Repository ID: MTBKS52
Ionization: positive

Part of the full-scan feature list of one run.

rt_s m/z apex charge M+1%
416 115.967 1.9e1 - -
417 144.977 7.1e0 - -
418 114.972 1.4e1 - -
418 111.522 1.3e1 - -
419 176.980 9.1e0 - -
420 169.986 2.6e1 - -
420 182.991 2.4e1 - -
420 100.504 1.8e1 - -
421 186.961 6.2e1 - -
422 171.997 2.3e1 - -
422 241.887 2.2e1 - -
422 126.976 7.8e0 - -
422 115.980 1.2e1 - -
422 314.289 6.1e0 - -
423 130.967 9.0e1 - -
423 113.016 8.1e0 - -
424 112.014 4.7e1 - -
424 112.959 2.0e1 - -
425 131.974 7.0e0 - -
425 200.996 5.1e0 - -
426 139.990 1.8e1 - -
426 143.956 1.2e1 - -
427 142.969 1.3e1 - -
428 195.143 8.7e1 - -
428 266.064 5.9e1 - -
428 257.190 2.7e1 - -
428 267.068 2.0e1 - -
428 184.997 1.6e1 - -
428 307.088 5.0e1 - -
428 1462.469 6.1e0 - -
429 115.963 2.1e1 - -
430 710.377 6.9e1 - -
430 713.365 2.2e1 - -
430 100.507 2.1e1 - -
430 149.958 9.6e0 - -
430 107.090 4.4e0 - -
431 100.011 7.1e0 - -
432 111.982 3.1e1 - -
433 1463.652 6.1e0 - -
433 112.016 4.9e1 - -
433 115.968 3.0e1 - -
434 110.019 3.2e1 - -
434 114.969 1.2e1 - -
434 112.516 8.2e0 - -
434 147.934 5.1e0 - -
435 201.007 1.1e1 - -
435 102.512 4.1e0 - -
435 145.932 2.1e1 - -
436 143.963 2.5e1 - -
436 113.016 1.4e1 - -
436 100.014 1.2e1 - -
436 102.094 8.8e0 - -
438 137.986 1.1e1 - -
438 113.966 9.3e1 - -
439 100.508 2.3e1 - -
439 126.968 1.3e1 - -
439 275.213 7.1e0 - -
440 141.962 8.1e1 - -
440 115.965 3.0e1 - -
440 112.016 4.6e1 - -
441 126.971 1.0e1 - -
442 139.993 2.5e1 - -
442 110.018 3.6e1 - -
442 114.973 1.9e1 - -
442 145.930 1.6e1 - -
443 127.966 9.1e0 - -
443 169.987 2.7e1 - -
443 129.957 7.1e0 - -
444 111.982 3.4e1 - -
444 138.981 1.0e1 - -
444 117.938 9.8e0 - -
446 313.274 3.2e1 - -
446 111.520 1.6e1 - -
447 186.957 5.1e1 - -
447 153.987 7.2e0 - -
447 172.990 5.3e0 - -
447 149.030 4.1e0 - -
448 127.966 6.1e0 - -
450 113.964 7.4e1 - -
450 165.131 3.9e1 - -
450 182.982 1.8e1 - -
450 147.967 7.4e0 - -
450 110.515 7.1e0 - -
450 151.957 4.1e0 - -
450 260.881 4.1e0 - -
451 141.963 8.5e1 - -
451 184.981 2.3e1 - -
451 245.870 4.2e0 - -
451 124.961 6.2e0 - -
452 147.118 2.6e1 1 19
452 111.515 1.2e1 - -
453 112.515 1.1e1 - -
453 102.510 4.1e0 - -
453 108.954 4.1e0 - -
454 149.137 4.6e1 - -
455 313.276 4.5e1 - -
455 307.088 8.1e1 - -
455 266.060 6.5e1 - -
455 387.171 4.2e1 - -
456 115.963 2.4e1 - -
456 389.158 2.2e1 - -
456 714.401 8.2e1 - -
456 112.015 4.9e1 - -
456 110.021 2.6e1 - -
456 196.148 2.3e1 - -
456 355.238 9.1e0 - -
457 169.983 2.6e1 - -
457 177.124 2.6e1 - -
457 385.170 5.2e1 1 29
457 167.142 9.1e0 - -
458 1462.328 8.1e0 - -
458 127.979 7.1e0 - -
458 107.083 9.1e0 - -
458 114.079 7.5e0 - -
458 155.981 5.1e0 - -
459 129.950 6.1e0 - -
459 117.963 1.2e1 - -
460 121.102 1.7e1 - -
460 145.929 1.2e1 - -
460 100.005 6.8e0 - -
461 273.085 4.3e1 1 15
461 105.069 2.6e1 - -
461 110.023 2.5e1 - -
462 271.087 9.4e1 - -
462 158.005 5.1e0 - -
463 752.299 1.1e1 - -
463 117.967 7.9e0 - -
463 251.083 5.1e0 - -
463 143.974 1.1e1 - -
463 127.973 1.0e1 - -
463 125.976 8.1e0 - -
465 137.976 7.8e0 - -
465 110.521 5.1e0 - -
466 156.955 1.1e1 - -
466 113.015 1.0e1 - -
466 100.511 2.0e1 - -
467 141.968 6.7e1 - -
467 102.088 1.1e1 - -
467 114.955 4.1e0 - -
468 112.017 6.1e1 - -
468 115.967 3.2e1 - -
468 1461.396 2.2e1 - -
468 117.961 1.1e1 - -
469 169.985 2.9e1 - -
469 170.976 5.1e0 - -
469 157.045 4.1e0 - -
469 102.031 4.1e0 - -
470 139.984 3.0e1 - -
470 303.878 1.0e1 - -
470 114.967 1.3e1 - -
470 101.015 7.1e0 - -
471 114.989 5.4e0 - -
471 131.938 5.6e0 - -
471 102.504 4.1e0 - -
472 112.015 5.8e1 - -
472 137.978 8.5e0 - -
472 304.895 5.1e0 - -
472 650.260 4.1e0 - -
472 111.522 1.7e1 - -
472 213.884 3.0e0 - -
473 125.964 4.1e0 - -
473 112.964 2.2e1 - -
474 145.929 1.4e1 - -
474 506.286 9.1e0 - -
475 139.021 8.1e0 - -
475 101.503 4.1e0 - -
476 607.316 5.8e1 - -
476 275.193 1.1e1 - -
476 638.241 9.2e1 - -
476 524.282 4.1e0 - -
477 301.253 6.7e1 - -
477 532.311 1.2e1 - -
477 113.018 1.1e1 - -
477 110.018 3.2e1 - -
477 637.246 2.1e1 - -
477 172.979 1.5e1 - -
478 117.963 1.1e1 - -
478 141.964 9.3e1 - -
478 513.294 2.2e1 - -
478 187.953 6.2e0 - -
479 182.975 2.7e1 - -
479 275.891 9.1e0 - -
479 110.523 7.1e0 - -
479 417.238 6.8e0 - -
480 159.961 1.7e1 - -
480 311.238 4.0e0 - -
481 115.961 2.2e1 - -
481 100.012 1.1e1 - -
482 149.960 1.0e1 - -
482 262.874 9.1e0 - -
482 145.938 2.3e1 - -
482 111.523 1.6e1 - -
483 139.991 3.0e1 - -
483 447.251 9.1e0 - -
484 154.990 3.5e1 - -
484 102.504 6.1e0 - -
484 199.989 6.1e0 - -
484 100.507 2.7e1 - -
484 171.994 2.4e1 - -
484 102.027 4.1e0 - -
485 131.963 7.1e0 - -
485 112.516 1.0e1 - -
486 141.959 7.5e1 - -
486 110.020 4.1e1 - -
486 139.036 6.4e0 - -
486 186.963 7.0e1 - -
486 169.984 3.5e1 - -
486 143.960 2.2e1 - -
486 112.960 2.2e1 - -
487 181.147 5.1e0 - -
488 144.976 7.2e0 - -
490 112.016 6.1e1 - -
491 141.965 8.1e1 - -
491 154.986 1.9e1 - -
491 110.518 5.1e0 - -
492 110.017 3.4e1 - -
492 149.955 1.2e1 - -
493 538.228 8.1e0 - -
493 129.963 5.1e0 - -
494 111.522 1.9e1 - -
495 130.970 9.5e1 1 7
495 124.961 6.2e0 - -
496 186.964 8.1e1 - -
496 172.000 2.3e1 - -
496 114.973 1.6e1 - -
496 250.175 1.5e1 - -
496 113.023 9.0e0 - -
497 115.960 2.5e1 - -
497 228.195 3.0e1 - -
498 141.963 8.0e1 - -
498 156.976 2.0e1 - -
498 1463.530 4.1e0 - -
500 110.020 3.1e1 - -
500 313.273 3.1e1 - -
500 202.955 5.1e0 - -
501 154.993 3.4e1 - -
501 110.960 4.3e0 - -
501 102.094 6.1e0 - -
502 171.998 3.1e1 - -
502 126.958 1.0e1 - -
503 182.982 2.7e1 - -
503 147.959 1.3e1 - -
503 110.977 4.1e0 - -
504 138.982 9.5e0 - -
504 125.963 8.1e0 - -
504 163.993 5.4e0 - -
506 111.982 3.3e1 - -
506 102.085 1.2e1 - -
506 187.958 8.1e0 - -
506 139.993 2.8e1 - -
507 100.015 1.0e1 - -
507 275.884 6.1e0 - -
509 117.952 1.1e1 - -
509 110.017 4.6e1 - -
509 1461.696 1.1e1 - -
509 102.089 8.1e0 - -
510 101.506 3.0e0 - -
511 112.959 2.3e1 - -
511 115.964 3.4e1 - -
512 172.976 9.2e0 - -
513 144.983 6.1e0 - -
513 126.969 9.1e0 - -
514 112.016 8.3e1 - -
514 171.992 2.0e1 - -
514 111.526 1.2e1 - -
514 117.971 6.1e0 - -
515 100.510 2.9e1 - -
516 313.274 3.6e1 - -
516 111.979 2.7e1 - -
516 127.970 5.9e0 - -
517 141.965 9.5e1 - -
517 137.992 1.3e1 - -
517 111.983 4.1e1 - -
517 111.517 2.2e1 - -
518 131.981 4.1e0 - -
518 171.999 2.5e1 - -
519 100.507 2.7e1 - -
519 145.948 2.1e1 - -
519 200.992 5.8e0 - -
519 265.109 1.6e1 - -
519 236.939 1.2e1 - -
519 100.013 9.1e0 - -
520 111.520 2.2e1 - -
521 110.019 4.9e1 - -
521 117.949 1.7e1 - -
522 113.011 1.2e1 - -
523 141.960 7.4e1 - -
523 165.990 1.6e1 - -
524 117.955 1.4e1 - -
524 102.039 6.1e0 - -
524 186.963 7.4e1 - -
524 110.521 1.1e1 - -
525 112.515 1.2e1 - -
525 149.037 4.1e0 - -
526 139.992 4.1e1 - -
526 141.004 1.0e1 - -
526 393.266 6.1e0 - -
527 303.891 1.9e1 - -
527 126.967 1.1e1 - -
528 100.507 3.4e1 - -
528 113.017 1.3e1 - -
528 100.018 7.1e0 - -
528 172.000 2.3e1 - -
529 144.978 8.1e0 - -
530 154.983 4.2e1 - -
530 139.984 2.9e1 - -
530 169.978 2.8e1 - -
531 145.927 1.2e1 - -
532 241.893 3.3e1 - -
532 156.978 2.0e1 - -
532 129.955 8.1e0 - -
534 141.962 8.4e1 - -
534 117.955 2.1e1 - -
534 100.015 1.0e1 - -
535 149.952 1.3e1 - -
535 102.090 7.8e0 - -
536 128.953 8.9e1 - -
536 126.955 7.4e0 - -
536 276.204 4.1e0 - -
537 467.260 5.1e0 - -
537 538.205 8.1e0 - -
537 101.071 7.1e0 - -
538 272.903 4.1e0 - -
538 111.984 3.9e1 - -
538 101.506 7.1e0 - -
538 124.952 5.1e0 - -
539 201.025 9.1e0 - -
539 114.967 1.6e1 - -
539 151.944 3.0e0 - -
540 140.990 1.8e1 - -
540 236.943 6.1e0 - -
541 112.015 8.0e1 - -
541 186.963 7.9e1 - -
542 139.990 3.5e1 - -
542 147.970 1.0e1 - -
542 110.519 9.6e0 - -
543 141.962 7.8e1 - -
543 202.988 4.1e0 - -
544 111.522 2.5e1 - -
544 589.051 5.6e0 - -
545 169.984 3.7e1 - -
545 795.334 3.2e1 - -
545 369.165 2.9e1 - -
545 143.958 2.1e1 - -
545 140.994 1.5e1 - -
545 114.011 4.6e0 - -
545 121.065 5.9e1 - -
545 127.965 7.5e0 - -
546 186.961 7.8e1 - -
546 121.067 5.8e1 - -
546 199.993 1.1e1 - -
546 128.953 6.9e1 - -
546 222.055 7.7e0 - -
546 106.072 5.8e0 - -
547 114.968 1.2e1 - -
547 113.015 1.7e1 - -
547 244.010 4.1e0 - -
548 282.904 8.1e0 - -
548 147.062 1.1e1 - -
548 142.964 1.0e1 - -
549 419.225 6.2e1 - -
550 100.508 3.3e1 - -
550 153.987 1.4e1 - -
550 102.034 9.1e0 - -
550 112.979 1.2e1 - -
551 113.012 1.4e1 - -
551 105.068 4.6e1 - -
551 110.019 4.2e1 - -
553 141.966 9.3e1 - -
553 184.985 3.9e1 - -
553 284.884 5.1e0 - -
553 139.990 4.1e1 - -
553 102.025 6.1e0 - -
554 417.229 1.1e1 - -
554 112.516 1.8e1 - -
555 127.975 5.1e0 - -
555 147.939 4.1e0 - -
555 239.895 7.1e0 - -
557 130.970 9.0e1 - -
557 186.961 7.7e1 - -
557 111.982 3.8e1 - -
559 145.956 2.1e1 - -
559 114.974 1.7e1 - -
560 186.965 7.4e1 - -
560 141.958 7.0e1 - -
560 140.956 8.1e0 - -
561 143.955 2.7e1 - -
561 165.992 1.6e1 - -
561 126.970 1.0e1 - -
562 128.953 8.9e1 - -
562 100.016 1.1e1 - -
562 467.272 1.7e1 - -
562 142.991 1.3e1 - -
562 131.935 5.1e0 - -
563 145.935 1.7e1 - -
563 156.961 1.1e1 - -
564 337.254 1.1e1 - -
564 129.957 6.1e0 - -
565 111.520 3.2e1 - -
565 112.516 1.8e1 - -
